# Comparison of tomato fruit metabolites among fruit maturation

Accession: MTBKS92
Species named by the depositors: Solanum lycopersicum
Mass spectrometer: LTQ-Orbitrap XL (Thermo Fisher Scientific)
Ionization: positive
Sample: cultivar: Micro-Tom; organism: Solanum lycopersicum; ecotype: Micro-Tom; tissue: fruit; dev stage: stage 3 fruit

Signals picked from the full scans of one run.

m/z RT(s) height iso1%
571.292 1334 4.8e4 -
668.400 1336 7.6e4 -
627.374 1336 4.3e4 -
113.964 1336 4.2e4 -
951.480 1338 2.0e5 57
592.384 1338 1.4e5 38
1048.532 1338 1.2e5 63
677.282 1338 1.2e5 35
533.775 1340 2.2e5 51
593.368 1340 1.4e5 33
533.283 1340 1.0e5 -
610.395 1340 9.5e4 42
542.289 1340 4.7e4 52
521.129 1342 3.6e5 25
713.812 1342 1.4e5 62
686.265 1342 1.3e5 26
1066.543 1342 1.2e5 55
953.442 1342 8.1e4 51
541.299 1343 1.8e5 49
781.329 1345 1.4e5 41
744.908 1345 8.7e4 86
695.292 1345 6.7e4 26
392.822 1345 4.7e4 -
740.458 1345 4.4e4 -
588.226 1345 4.2e4 -
902.511 1347 3.3e5 49
416.352 1347 1.3e5 22
534.291 1347 1.1e5 64
460.272 1347 9.4e4 54
167.013 1347 5.5e4 -
155.003 1347 4.5e4 -
275.200 1347 4.4e4 -
626.279 1347 4.2e4 -
525.286 1348 2.2e5 49
1050.549 1348 1.2e5 52
125.986 1348 5.0e4 -
576.389 1350 3.4e5 39
273.076 1350 2.4e5 13
869.250 1350 9.9e4 52
1032.538 1350 7.8e4 46
723.333 1351 7.3e4 -
247.133 1352 2.4e5 -
577.264 1352 8.1e4 -
327.387 1352 5.8e4 -
771.841 1352 4.8e4 -
487.166 1353 2.4e5 21
488.759 1353 2.3e5 56
265.143 1353 1.4e5 16
241.071 1353 1.1e5 -
653.425 1353 6.7e4 -
563.277 1353 5.7e4 71
946.501 1355 3.5e5 58
619.208 1355 2.3e5 23
259.081 1355 1.7e5 -
326.706 1355 1.6e5 31
565.771 1355 1.5e5 66
651.328 1355 1.3e5 77
581.236 1355 1.3e5 105
115.039 1355 1.2e5 -
382.838 1355 1.1e5 72
784.448 1355 8.7e4 47
976.511 1355 4.8e4 60
123.173 1356 3.8e5 -
407.733 1356 2.7e5 46
123.285 1356 2.0e5 -
392.727 1356 1.7e5 49
828.474 1356 1.0e5 64
589.762 1356 7.2e4 39
198.862 1356 5.6e4 -
588.728 1356 5.1e4 -
510.254 1356 5.0e4 -
504.332 1357 2.9e5 36
576.301 1357 1.1e5 37
576.762 1357 1.0e5 -
828.438 1357 7.4e4 36
388.162 1357 7.4e4 99
480.743 1357 7.3e4 58
327.372 1357 5.1e4 -
738.442 1357 4.2e4 -
636.323 1358 7.7e4 58
596.757 1358 6.8e4 88
561.770 1358 5.3e4 -
282.170 1358 4.9e4 -
198.864 1358 4.7e4 -
577.310 1360 1.4e5 60
100.055 1360 1.3e5 -
414.337 1360 8.5e4 28
898.480 1360 8.2e4 44
100.167 1360 5.6e4 -
573.758 1361 2.0e5 57
459.264 1361 1.1e5 41
284.128 1364 1.7e5 14
716.398 1364 1.4e5 67
534.291 1364 9.6e4 -
1044.538 1367 2.8e5 61
588.389 1367 2.4e5 34
531.286 1367 1.9e5 66
551.139 1367 8.3e4 32
426.336 1367 4.4e4 -
709.308 1369 8.9e4 42
789.427 1370 2.7e5 39
447.310 1370 1.5e5 24
105.720 1370 1.3e5 -
771.416 1370 1.2e5 42
411.289 1370 8.6e4 32
609.363 1370 7.5e4 38
554.288 1370 7.5e4 -
634.395 1370 6.4e4 42
105.832 1370 5.3e4 -
933.469 1370 5.3e4 -
465.139 1370 4.2e4 -
429.300 1372 3.0e5 30
546.291 1372 1.2e5 56
627.374 1372 7.3e4 41
495.217 1372 5.9e4 79
442.265 1372 4.3e4 -
1005.398 1372 4.3e4 70
436.754 1374 2.8e5 42
451.759 1374 1.3e5 37
1010.535 1374 1.3e5 91
619.208 1374 1.2e5 -
259.081 1374 9.8e4 -
1053.066 1374 9.1e4 41
872.500 1374 9.0e4 66
434.363 1374 7.6e4 34
358.172 1374 7.5e4 -
539.762 1374 6.5e4 61
115.062 1374 5.3e4 -
289.706 1374 5.0e4 -
198.868 1374 4.9e4 -
596.416 1375 3.8e5 37
535.299 1375 3.0e5 51
740.458 1375 1.9e5 43
517.780 1375 1.7e5 63
370.733 1375 1.3e5 41
528.771 1375 1.1e5 53
114.951 1375 1.1e5 -
540.309 1375 1.0e5 58
624.374 1375 8.0e4 31
355.727 1375 7.2e4 -
771.370 1375 6.9e4 86
544.236 1375 6.2e4 98
549.278 1375 6.1e4 66
539.301 1375 5.4e4 -
559.756 1375 4.7e4 63
896.464 1376 1.5e5 45
536.758 1376 8.5e4 -
903.256 1379 7.6e4 53
665.325 1382 5.5e4 87
359.126 1382 4.5e4 -
695.292 1384 1.2e5 39
723.262 1384 7.4e4 44
367.112 1384 6.0e4 51
537.260 1384 5.8e4 -
538.218 1385 8.6e4 36
1083.559 1385 7.3e4 64
677.282 1385 5.3e4 46
732.209 1385 5.2e4 -
1028.506 1387 5.5e4 52
636.323 1389 2.2e5 63
873.245 1389 1.9e5 49
798.463 1389 1.7e5 44
478.228 1389 5.5e4 -
430.171 1390 1.5e5 23
549.197 1390 4.2e4 -
1110.570 1394 3.0e5 56
564.302 1394 6.1e4 49
480.762 1394 4.2e4 -
1092.559 1395 1.3e5 63
465.756 1395 1.2e5 15
546.783 1395 1.1e5 52
399.735 1395 5.8e4 43
659.271 1395 5.2e4 46
573.239 1395 4.8e4 95
569.312 1397 8.7e4 72
104.167 1397 7.8e4 -
557.774 1397 5.0e4 42
158.003 1399 1.8e5 -
951.313 1399 9.0e4 40
714.318 1399 7.5e4 33
693.277 1399 7.3e4 37
428.352 1399 7.2e4 31
534.291 1399 4.7e4 69
198.872 1399 4.2e4 -
566.277 1401 7.4e4 55
546.309 1402 5.5e4 51
772.266 1402 5.1e4 28
607.320 1406 1.9e5 65
576.389 1408 1.3e5 -
598.807 1408 1.2e5 81
525.286 1408 1.1e5 56
442.280 1408 8.1e4 23
1032.538 1410 1.1e5 54
923.282 1412 2.4e5 50
1362.655 1412 9.0e4 71
871.469 1412 8.4e4 51
727.426 1412 7.7e4 38
889.479 1414 1.4e5 48
690.344 1414 1.2e5 82
906.506 1414 9.1e4 52
